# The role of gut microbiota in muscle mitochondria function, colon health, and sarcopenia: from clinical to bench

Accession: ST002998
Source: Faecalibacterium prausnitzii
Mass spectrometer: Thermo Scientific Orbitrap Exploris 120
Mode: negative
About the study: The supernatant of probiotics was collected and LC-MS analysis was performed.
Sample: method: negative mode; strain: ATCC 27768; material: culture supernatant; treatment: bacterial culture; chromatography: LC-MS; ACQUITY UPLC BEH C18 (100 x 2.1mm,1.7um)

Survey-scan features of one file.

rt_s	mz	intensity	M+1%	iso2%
192	770.3	1.5e6	42	-
192	341.2	1.4e6	-	-
192	601.3	1.3e6	37	10
192	196.1	1.2e6	-	-
192	522.3	1.1e6	-	-
192	412.2	9.5e5	-	-
192	375.2	5.4e5	-	-
192	318.1	5.1e5	-	-
192	976.5	3.8e5	84	-
192	450.2	3.5e5	-	-
192	775.3	3.0e5	-	-
192	211.1	2.8e5	-	-
192	711.4	2.8e5	-	-
192	374.7	2.8e5	-	-
192	381.2	2.2e5	-	-
192	580.3	2.2e5	-	-
192	585.3	1.6e5	-	-
192	652.3	1.5e5	-	-
192	358.2	2.9e6	-	-
192	182.1	2.6e6	-	-
192	258.1	2.3e6	-	-
192	1077.6	1.9e6	72	18
192	329.1	1.8e6	-	-
192	379.2	1.6e6	-	-
192	74.7	1.3e6	-	-
192	538.3	1.3e6	27	-
192	243.1	1.3e6	-	-
192	308.1	7.6e5	-	-
192	500.2	6.6e5	-	-
192	456.2	6.6e5	-	-
192	531.3	6.0e5	-	-
192	339.1	4.0e5	-	-
192	206.1	3.2e5	-	-
192	198.1	3.2e5	-	-
192	388.2	2.9e5	-	-
192	1160.6	2.8e5	-	-
192	222.1	2.8e5	-	-
192	402.2	2.4e5	-	-
192	594.3	2.4e5	-	-
192	709.8	2.1e5	-	-
192	787.5	2.0e5	-	-
192	83.4	1.8e5	-	-
192	170.1	1.7e5	-	-
192	568.3	1.7e5	-	-
192	582.3	1.6e5	-	-
192	464.2	1.6e5	-	-
192	367.1	1.4e5	-	-
192	657.3	1.3e5	-	-
193	290.1	2.1e6	-	-
193	228.1	2.1e6	-	-
193	188.1	2.0e6	-	-
193	420.2	1.1e6	16	-
193	233.0	1.1e6	-	-
193	392.2	1.0e6	33	-
193	538.8	9.7e5	-	-
193	429.2	9.0e5	-	-
193	371.2	8.6e5	-	-
193	381.1	8.1e5	-	-
193	255.2	6.8e5	-	-
193	105.0	6.6e5	-	-
193	502.2	6.5e5	-	-
193	273.1	6.1e5	-	-
193	102.1	5.1e5	-	-
193	615.2	4.9e5	32	-
193	399.2	4.8e5	-	-
193	75.0	4.6e5	-	-
193	326.1	4.4e5	-	-
193	83.3	4.4e5	-	-
193	283.3	4.3e5	-	-
193	361.2	4.3e5	-	-
193	177.0	4.0e5	-	-
193	306.1	3.9e5	-	-
193	405.2	3.2e5	-	-
193	307.1	3.1e5	-	-
193	510.3	2.8e5	-	-
193	236.1	2.7e5	-	-
193	598.3	2.6e5	-	-
193	126.1	2.5e5	-	-
193	709.3	2.2e5	-	-
193	791.3	1.7e5	-	-
193	266.1	1.4e5	-	-
194	328.2	1.9e6	-	-
194	193.1	1.5e6	-	-
194	202.1	1.1e6	-	-
194	324.2	9.8e5	-	-
194	118.1	7.1e5	-	-
194	493.2	6.0e5	30	-
194	477.2	3.8e5	-	-
194	391.2	3.6e5	-	-
194	812.4	3.1e5	-	-
194	467.3	2.9e5	-	-
194	449.2	2.6e5	-	-
194	411.2	2.2e5	-	-
194	145.1	2.8e6	-	-
194	573.3	1.6e6	-	-
194	428.2	1.3e6	-	-
194	576.3	1.3e6	36	-
194	286.1	1.0e6	-	-
194	155.0	8.8e5	-	-
194	469.2	7.0e5	-	-
194	459.2	5.4e5	-	-
194	560.2	4.4e5	-	-
194	321.1	3.6e5	-	-
194	204.1	3.2e5	-	-
194	413.2	3.0e5	-	-
194	235.1	2.2e5	-	-
195	165.0	2.7e6	-	-
195	275.1	2.4e6	-	-
195	299.0	1.3e6	15	-
195	330.1	1.3e6	-	-
195	441.2	5.2e5	-	-
195	376.2	4.3e5	-	-
195	528.3	2.4e5	-	-
195	110.0	2.0e5	-	-
195	234.1	1.8e5	-	-
196	385.2	9.2e5	-	-
196	484.2	8.6e5	-	-
196	247.0	7.5e5	-	-
196	476.2	7.2e5	-	-
196	347.1	6.8e5	35	-
196	449.7	6.5e5	-	-
196	153.1	6.5e5	-	-
196	417.0	4.7e5	-	-
196	74.0	4.3e5	-	-
196	218.1	3.9e5	-	-
196	520.1	3.7e5	-	-
196	611.3	3.1e5	-	-
196	424.1	2.6e5	-	-
196	548.3	2.4e5	-	-
196	313.1	2.3e5	-	-
196	806.4	2.2e5	-	-
196	591.2	2.2e5	-	-
196	877.4	2.0e5	-	-
196	540.3	1.8e6	27	-
196	209.1	1.2e6	-	-
196	245.0	1.0e6	-	-
196	390.2	8.0e5	-	-
196	497.2	6.9e5	-	-
196	399.2	6.8e5	34	-
196	658.9	5.8e5	-	-
196	659.4	5.3e5	-	-
196	422.2	5.2e5	-	-
196	501.2	4.0e5	-	-
196	351.1	3.9e5	-	-
196	382.0	3.2e5	-	-
196	403.2	3.1e5	-	-
196	900.4	3.0e5	-	-
196	463.2	2.3e5	-	-
196	438.2	2.3e5	-	-
196	1020.6	1.9e5	-	-
196	281.2	1.7e5	-	-
197	213.1	2.2e6	-	-
197	84.0	1.8e6	-	-
197	239.1	1.8e6	12	-
197	483.2	1.3e6	-	-
197	406.2	1.2e6	-	-
197	250.1	9.1e5	-	-
197	270.1	8.1e5	-	-
197	526.3	8.1e5	-	-
197	810.4	7.5e5	44	-
197	84.2	6.9e5	-	-
197	87.0	5.3e5	-	-
197	234.6	4.2e5	-	-
197	403.0	3.8e5	-	-
197	552.3	3.4e5	-	-
197	547.3	3.4e5	-	-
197	436.2	3.3e5	-	-
197	342.2	2.9e5	-	-
197	285.1	2.9e5	-	-
197	373.2	2.4e5	-	-
197	309.2	1.9e5	-	-
197	547.8	1.7e5	-	-
197	570.3	1.6e5	-	-
197	808.0	1.3e5	-	-
198	598.3	2.5e6	28	-
198	314.1	1.0e6	-	-
198	377.2	9.5e5	-	-
198	618.3	8.9e5	40	-
198	255.2	7.0e5	-	-
198	282.1	6.8e5	-	-
198	167.0	5.8e5	-	-
198	310.1	5.5e5	-	-
198	303.2	5.4e5	-	-
198	365.2	5.2e5	-	-
198	337.1	4.6e5	-	-
198	632.3	4.5e5	-	-
198	323.1	4.2e5	-	-
198	605.3	4.1e5	-	-
198	506.2	3.4e5	-	-
198	353.1	3.2e5	-	-
198	684.4	3.1e5	37	-
198	621.3	2.8e5	-	-
198	232.1	2.7e5	-	-
198	736.4	2.3e5	-	-
198	743.4	2.1e5	-	-
198	480.2	1.9e5	-	-
198	100.0	1.6e5	-	-
198	171.1	2.6e6	-	-
198	457.3	1.5e6	27	-
198	225.1	9.4e5	-	-
198	404.2	8.8e5	-	-
198	319.1	4.7e5	-	-
198	408.2	4.1e5	-	-
198	333.1	3.7e5	-	-
198	144.0	3.4e5	-	-
198	294.1	3.2e5	-	-
198	386.2	3.1e5	-	-
198	389.1	2.7e5	-	-
198	425.2	2.4e5	-	-
198	530.3	1.8e5	-	-
198	588.8	1.5e5	-	-
198	446.2	1.4e5	-	-
198	596.3	1.4e5	-	-
199	396.7	2.7e6	-	-
199	292.2	1.6e6	-	-
199	516.2	1.3e6	29	-
199	357.3	1.0e6	-	-
199	241.1	7.5e5	-	-
199	296.0	7.2e5	-	-
199	597.3	7.2e5	-	-
199	196.1	5.0e5	-	-
199	773.4	4.1e5	-	-
199	320.1	3.5e5	-	-
199	571.3	3.5e5	-	-
199	192.0	2.6e5	-	-
199	813.4	2.2e5	-	-
199	649.3	2.1e5	-	-
199	433.2	1.5e5	-	-
199	807.4	1.3e5	-	-
200	513.2	1.6e6	28	-
200	274.1	1.2e6	-	-
200	522.2	8.7e5	-	-
200	226.1	5.4e5	-	-
200	221.1	4.4e5	-	-
200	551.8	4.3e5	34	-
200	346.1	4.0e5	-	-
200	708.4	3.3e5	-	-
200	617.3	2.9e5	-	-
200	367.1	2.8e5	-	-
200	238.1	2.8e5	-	-
200	195.1	2.3e5	-	-
200	664.3	2.1e5	-	-
200	556.3	1.8e5	-	-
200	112.0	1.7e5	-	-
200	211.1	1.5e5	-	-
200	496.3	1.5e5	-	-
200	881.5	1.4e5	-	-
200	191.0	9.4e5	-	-
200	390.1	6.9e5	-	-
200	182.1	5.1e5	-	-
200	156.1	4.5e5	-	-
200	462.2	4.4e5	-	-
200	438.2	3.3e5	-	-
200	449.2	2.5e5	-	-
200	197.1	1.9e5	-	-
200	487.2	1.9e5	-	-
200	533.2	1.7e5	-	-
200	353.7	1.6e5	-	-
200	468.3	1.4e5	-	-
200	268.1	1.4e5	-	-
201	314.1	2.9e6	-	-
201	273.1	2.5e6	-	-
201	401.2	2.0e6	-	-
201	262.0	1.3e6	-	-
201	642.3	1.2e6	-	-
201	248.0	4.9e5	-	-
201	827.4	4.7e5	43	-
201	857.4	3.4e5	85	-
201	269.1	3.2e5	-	-
201	357.2	3.1e5	-	-
201	651.4	2.8e5	-	-
201	525.2	2.1e5	-	-
201	567.2	1.6e5	-	-
201	512.3	1.6e5	-	-
202	473.2	1.3e6	-	-
202	278.0	1.3e6	-	-
202	289.1	1.3e6	-	-
202	455.2	1.1e6	-	-
202	472.2	8.2e5	-	-
202	80.9	5.0e5	-	-
202	485.2	4.0e5	-	-
202	761.9	3.9e5	-	-
202	227.1	3.4e5	-	-
202	624.3	3.4e5	-	-
202	407.2	3.0e5	-	-
202	1034.6	2.6e5	-	-
202	532.2	2.5e5	-	-
202	322.1	1.9e5	-	-
202	465.2	1.7e5	-	-
202	590.3	1.5e5	-	-
202	230.1	2.5e6	-	-
202	201.1	2.1e6	-	-
202	276.1	1.7e6	-	-
202	316.1	1.5e6	23	-
202	545.2	1.5e6	-	-
202	385.2	1.0e6	-	-
202	431.2	1.0e6	-	-
202	442.2	7.6e5	-	-
202	709.4	6.9e5	-	-
202	709.9	6.4e5	-	-
202	255.2	5.9e5	-	-
202	380.2	5.5e5	-	-
202	312.1	4.1e5	-	-
202	384.2	3.8e5	-	-
202	441.2	3.5e5	-	-
202	486.2	3.4e5	-	-
202	362.1	3.3e5	-	-
202	380.7	2.6e5	-	-
202	682.4	2.4e5	-	-
202	81.0	1.9e5	-	-
202	696.4	1.7e5	-	-
203	370.2	2.6e6	17	-
203	707.3	9.8e5	-	-
203	403.1	8.8e5	-	-
203	251.1	7.1e5	-	-
203	764.9	6.4e5	-	-
203	104.0	6.1e5	-	-
203	235.1	4.5e5	-	-
203	751.9	3.3e5	-	-
203	1034.1	2.3e5	74	-
203	569.3	2.1e5	-	-
203	600.3	2.0e5	-	-
203	760.4	1.7e5	-	-
204	660.3	1.6e6	35	-
204	336.1	1.2e6	-	-
204	327.1	1.1e6	-	-
204	324.1	6.1e5	-	-
204	283.1	4.4e5	-	-
204	85.0	4.1e5	-	-
204	811.4	3.8e5	-	-
204	796.3	2.3e6	-	-
204	293.1	1.2e6	-	-
204	279.1	7.3e5	-	-
204	761.3	5.3e5	-	-
205	507.1	2.2e6	-	-
205	372.1	1.1e6	-	-
205	374.0	9.8e5	-	-
205	990.1	2.5e6	34	-
205	604.0	1.8e6	-	-
205	538.1	1.7e6	-	-
205	456.1	1.2e6	-	-
205	153.0	1.1e6	-	-
205	522.0	1.0e6	-	-
205	127.0	1.0e6	-	-
205	243.1	8.2e5	-	-
205	620.1	6.7e5	-	-
205	1038.0	6.2e5	-	-
206	1043.1	2.6e6	41	-
206	1014.0	2.4e6	-	-
206	1096.0	2.3e6	28	-
206	891.0	1.6e6	-	-
206	1072.1	1.6e6	-	-
206	1125.1	1.5e6	44	-
206	704.2	1.4e6	-	-
206	835.5	1.3e6	-	-
206	975.6	1.2e6	-	-
206	838.0	1.2e6	-	-
206	946.5	1.1e6	-	-
206	876.5	1.1e6	-	-
206	73.6	1.1e6	-	-
206	864.5	1.1e6	-	-
206	973.0	1.1e6	-	-
206	753.5	9.9e5	-	-
206	373.0	9.2e5	-	-
206	999.5	9.1e5	-	-
206	934.5	9.0e5	-	-
206	1120.0	5.5e5	-	-
206	847.5	5.2e5	-	-
206	70.4	5.1e5	-	-
206	452.0	5.1e5	-	-
206	697.0	5.0e5	-	-
206	1055.5	4.7e5	-	-
206	76.8	4.5e5	-	-
207	493.0	2.8e6	-	-
207	70.3	2.6e6	-	-
207	1067.0	2.3e6	39	-
207	780.0	1.7e6	-	-
207	1149.0	1.5e6	48	-
207	79.4	1.5e6	-	-
207	698.0	1.5e6	-	-
207	862.0	1.3e6	-	-
207	1009.0	1.3e6	-	-
207	809.0	1.3e6	-	-
207	263.0	1.2e6	-	-
207	198.1	1.1e6	-	-
207	920.1	1.1e6	-	-
207	809.5	1.1e6	-	-
207	1055.0	9.9e5	-	-
207	891.5	9.7e5	-	-
207	973.5	9.3e5	-	-
207	961.6	8.6e5	-	-
207	987.5	8.4e5	-	-
207	927.0	8.3e5	-	-
207	944.5	8.1e5	-	-
207	1026.0	7.5e5	-	-
207	956.0	7.2e5	-	-
207	768.5	6.5e5	-	-
207	874.0	4.7e5	-	-
207	833.0	4.7e5	-	-
207	294.1	4.5e5	-	-
